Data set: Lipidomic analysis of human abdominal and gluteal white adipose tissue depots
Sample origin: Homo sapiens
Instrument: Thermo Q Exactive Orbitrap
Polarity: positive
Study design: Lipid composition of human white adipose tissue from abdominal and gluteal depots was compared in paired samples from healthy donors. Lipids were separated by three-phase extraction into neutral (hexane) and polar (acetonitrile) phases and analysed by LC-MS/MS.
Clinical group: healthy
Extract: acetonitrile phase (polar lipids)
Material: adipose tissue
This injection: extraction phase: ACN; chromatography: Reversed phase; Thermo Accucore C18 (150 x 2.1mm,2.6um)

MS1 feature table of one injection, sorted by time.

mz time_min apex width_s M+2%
352.3582 7.92 8.0e4 37 -
687.5455 7.92 6.1e4 16 -
295.2126 7.92 4.6e4 24 -
614.8199 7.92 4.2e4 13 -
267.1597 7.92 3.8e4 19 -
802.5963 7.96 7.4e4 32 -
373.9009 7.96 4.0e4 37 -
532.8834 7.96 3.9e4 19 -
453.3446 8.01 4.7e4 24 -
808.5146 8.05 2.4e5 11 -
579.4279 8.05 5.1e4 27 -
709.8264 8.05 4.9e4 88 -
490.4029 8.09 1.7e5 13 -
854.5711 8.09 1.4e5 11 -
545.3828 8.09 9.7e4 24 -
567.3658 8.09 5.0e4 11 -
568.4587 8.14 6.6e4 11 -
558.4741 8.14 5.4e4 19 -
838.7494 8.14 4.8e4 32 -
261.0931 8.14 4.8e4 69 -
823.7595 8.14 4.5e4 48 -
439.8728 8.14 4.4e4 50 -
881.5167 8.18 4.3e5 11 -
907.5327 8.18 4.0e5 11 -
859.5349 8.18 4.0e5 11 -
599.5051 8.18 3.9e5 11 -
885.5507 8.18 3.0e5 11 -
625.5207 8.18 2.9e5 11 -
530.4427 8.18 2.4e5 16 -
903.5007 8.18 2.3e5 11 -
929.5147 8.18 2.3e5 11 -
686.1832 8.18 1.1e5 13 -
476.3090 8.18 5.6e4 130 -
417.3782 8.18 5.3e4 77 -
505.8928 8.18 4.9e4 48 -
252.0507 8.18 4.7e4 32 -
647.3849 8.18 4.6e4 32 -
342.2644 8.18 4.4e4 58 -
257.1373 8.23 6.7e4 186 -
725.5219 8.23 6.6e4 48 -
412.8541 8.23 6.2e4 162 -
374.5794 8.23 6.0e4 88 -
520.4372 8.23 5.3e4 21 -
272.2226 8.23 4.6e4 27 -
270.3162 8.23 4.6e4 43 -
452.2348 8.27 6.6e4 104 -
251.0007 8.27 6.0e4 210 -
467.3178 8.32 3.6e5 16 -
462.3623 8.32 2.4e5 16 -
445.3359 8.32 1.2e5 16 -
734.4977 8.32 1.1e5 11 -
372.0667 8.32 6.6e4 160 -
427.8475 8.32 5.2e4 16 -
784.5143 8.36 1.8e5 11 -
490.3943 8.36 1.1e5 13 -
654.2487 8.36 8.2e4 11 -
355.0707 8.36 8.1e4 11 -
283.2271 8.36 5.9e4 181 -
746.5651 8.36 5.3e4 45 -
546.4894 8.40 2.2e5 43 -
475.3801 8.40 8.1e4 43 -
340.9323 8.40 5.7e4 43 -
295.2126 8.40 5.3e4 21 -
497.3617 8.45 8.7e4 43 -
776.5805 8.45 5.6e4 19 -
557.4146 8.45 5.3e4 21 -
411.1201 8.45 5.1e4 112 -
576.4671 8.49 3.7e5 16 -
569.3650 8.49 2.2e5 16 -
742.5397 8.49 8.0e4 19 -
304.1550 8.49 7.4e4 240 -
374.0638 8.49 7.3e4 229 -
655.5721 8.49 4.8e4 21 -
782.4962 8.54 1.7e5 13 -
585.3603 8.54 8.5e4 11 -
514.8773 8.54 6.0e4 82 -
558.4029 8.54 5.6e4 85 -
271.1904 8.54 4.7e4 43 -
569.3862 8.58 3.1e5 19 -
564.4306 8.58 2.5e5 19 -
978.8359 8.58 2.1e5 11 -
971.7329 8.58 1.6e5 11 -
354.8952 8.58 8.6e4 272 -
592.4620 8.58 6.8e4 11 -
514.3770 8.58 5.5e4 48 -
628.4983 8.58 4.8e4 35 -
439.8169 8.63 6.4e4 120 -
752.5213 8.67 1.7e5 19 -
629.5560 8.67 8.7e4 341 -
670.4579 8.67 8.2e4 11 -
675.4154 8.67 5.9e4 13 -
408.9199 8.67 5.1e4 43 -
792.5792 8.72 1.4e5 19 -
828.5528 8.72 1.0e5 21 -
651.8679 8.72 7.6e4 202 -
349.0609 8.72 6.2e4 120 -
395.2889 8.72 5.6e4 21 -
342.8692 8.72 4.9e4 48 -
494.5669 8.76 2.3e5 19 -
802.5965 8.76 6.2e4 11 -
